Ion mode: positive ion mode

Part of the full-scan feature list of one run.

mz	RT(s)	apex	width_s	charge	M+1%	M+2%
290.268	297	7.9e4	2	1	15	-
616.177	297	5.6e5	3	1	30	6
214.918	301	9.9e5	1	1	4	-
84.959	301	8.2e5	1	-	-	-
186.923	301	1.9e5	2	-	-	-
344.877	301	1.8e5	3	-	-	-
232.928	301	9.2e4	2	-	-	-
279.094	301	4.6e4	1	1	19	-
298.043	301	3.8e4	1	-	-	-
362.887	301	2.5e4	2	-	-	-
125.986	301	1.7e5	108	-	-	-
97.990	303	4.3e4	115	-	-	-
200.236	303	3.9e4	3	1	12	-
142.976	305	3.4e4	235	-	-	-
288.287	305	4.7e4	2	1	17	-
215.158	306	2.8e4	3	1	14	-
491.228	306	3.2e4	2	1	25	52
242.285	307	1.9e5	3	1	14	-
254.246	308	2.7e4	3	1	20	-
230.246	312	2.8e4	2	-	-	-
280.263	319	1.7e5	3	1	14	2
281.264	319	2.5e4	3	1	11	-
387.322	319	4.6e4	3	1	21	3
268.264	325	3.1e4	3	1	18	-
459.248	327	4.0e5	3	1	19	3
475.221	327	9.3e4	3	1	21	8
413.337	328	6.0e4	3	1	20	4
302.305	329	3.8e4	3	1	17	-
214.918	331	8.7e5	1	-	-	-
84.959	331	7.8e5	1	-	-	-
232.928	331	8.3e4	2	-	-	-
279.094	331	3.9e4	1	1	24	-
298.043	331	2.8e4	2	-	-	-
318.300	331	2.6e4	3	1	17	-
158.026	333	2.7e4	355	-	-	-
354.284	337	8.4e4	3	1	15	2
359.239	337	7.2e4	3	1	15	3
337.105	337	1.8e5	3	1	14	2
468.306	337	2.8e4	3	1	20	-
263.201	338	4.5e4	3	-	-	-
